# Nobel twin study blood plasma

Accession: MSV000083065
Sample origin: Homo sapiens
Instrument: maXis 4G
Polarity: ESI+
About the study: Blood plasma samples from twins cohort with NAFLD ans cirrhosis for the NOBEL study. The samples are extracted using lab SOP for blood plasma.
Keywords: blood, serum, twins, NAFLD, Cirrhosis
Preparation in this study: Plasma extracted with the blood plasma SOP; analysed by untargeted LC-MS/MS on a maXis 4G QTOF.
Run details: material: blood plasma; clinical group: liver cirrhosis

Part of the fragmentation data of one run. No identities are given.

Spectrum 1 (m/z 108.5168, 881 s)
|mz|Intensity|
|-----|-----|
|99.011|10|
|98.011|35|
|97.011|6|
|96.008|44|
|87.004|100|
|86.896|5|
|86.005|7|
|82.999|4|
|77.998|32|
|77.002|5|

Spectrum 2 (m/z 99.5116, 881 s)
|mz|Intensity|
|-----|-----|
|98.005|12|
|97.009|100|
|96.008|11|
|90.947|4|
|88.004|42|
|87.003|21|
|79.998|5|
|78.998|17|

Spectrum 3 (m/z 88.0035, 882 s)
|mz|Intensity|
|-----|-----|
|88.002|16|
|78.898|14|
|77.997|100|
|77.931|16|
|76.999|31|

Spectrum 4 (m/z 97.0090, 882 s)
|mz|Intensity|
|-----|-----|
|97.012|25|
|88.005|6|
|87.096|7|
|87.069|6|
|87.043|12|
|87.004|100|
|77.997|15|

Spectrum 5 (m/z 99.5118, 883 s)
|mz|Intensity|
|-----|-----|
|98.005|10|
|97.029|16|
|97.009|100|
|96.032|10|
|96.008|41|
|88.022|16|
|88.004|79|
|87.004|39|
|83.996|8|
|78.998|9|

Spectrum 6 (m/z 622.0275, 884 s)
|mz|Intensity|
|-----|-----|
|622.031|100|
|558.023|6|
|540.009|11|
|475.992|7|
|415.966|6|
|331.953|9|
|290.928|5|
|248.916|6|
|228.911|7|
|210.923|5|

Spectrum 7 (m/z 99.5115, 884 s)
|mz|Intensity|
|-----|-----|
|98.006|13|
|97.129|10|
|97.008|100|
|96.031|16|
|96.009|38|
|90.008|15|
|89.003|7|
|88.003|77|
|87.004|47|
|78.998|26|

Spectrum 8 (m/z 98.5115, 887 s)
|mz|Intensity|
|-----|-----|
|97.009|42|
|96.033|15|
|96.009|60|
|88.953|6|
|88.004|7|
|87.004|100|
|77.996|19|

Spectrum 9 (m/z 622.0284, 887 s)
|mz|Intensity|
|-----|-----|
|622.030|100|
|602.023|4|
|540.009|13|
|477.993|6|
|455.994|4|
|437.760|4|
|413.966|4|
|393.969|7|
|288.930|4|
|248.919|4|

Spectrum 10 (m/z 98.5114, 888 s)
|mz|Intensity|
|-----|-----|
|97.008|17|
|96.009|94|
|88.023|5|
|88.005|7|
|87.004|100|
|79.018|4|
|77.996|16|

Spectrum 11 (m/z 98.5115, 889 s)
|mz|Intensity|
|-----|-----|
|97.009|13|
|96.031|7|
|96.009|62|
|95.011|8|
|88.002|13|
|87.003|100|
|85.022|7|
|77.997|22|
|76.018|5|

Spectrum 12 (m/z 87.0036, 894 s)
|mz|Intensity|
|-----|-----|
|79.942|84|
|78.999|100|
|77.997|71|
|76.994|84|

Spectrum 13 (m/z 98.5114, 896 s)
|mz|Intensity|
|-----|-----|
|96.008|65|
|90.944|4|
|88.003|6|
|87.003|100|
|86.005|8|
|82.995|8|
|77.998|21|

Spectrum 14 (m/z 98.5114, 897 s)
|mz|Intensity|
|-----|-----|
|97.008|5|
|96.033|6|
|96.009|65|
|87.003|100|
|82.996|15|
|77.998|31|

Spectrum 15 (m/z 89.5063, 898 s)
|mz|Intensity|
|-----|-----|
|87.004|100|
|86.006|8|
|81.938|9|
|77.997|19|

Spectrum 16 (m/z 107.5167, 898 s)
|mz|Intensity|
|-----|-----|
|99.948|30|
|96.009|54|
|95.011|12|
|90.904|12|
|88.932|21|
|87.003|100|
|86.006|42|
|81.937|11|
|77.999|25|
|77.000|13|

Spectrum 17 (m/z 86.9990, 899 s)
|mz|Intensity|
|-----|-----|
|85.042|15|
|84.959|89|
|78.999|13|
|77.999|100|
|77.001|13|

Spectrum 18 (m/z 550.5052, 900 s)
|mz|Intensity|
|-----|-----|
|539.501|12|
|539.005|30|
|538.498|100|
|529.498|19|
|527.491|15|
|526.991|94|
|517.983|7|
|508.979|15|
|133.968|8|
|115.959|21|

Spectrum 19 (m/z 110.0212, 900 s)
|mz|Intensity|
|-----|-----|
|99.947|6|
|99.013|5|
|96.009|35|
|87.003|100|
|81.937|7|
|77.998|26|

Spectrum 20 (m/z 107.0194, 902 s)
|mz|Intensity|
|-----|-----|
|105.040|6|
|98.014|10|
|96.010|42|
|95.012|7|
|88.932|38|
|87.005|100|
|86.006|10|
|81.937|7|
|77.999|33|
|77.003|7|
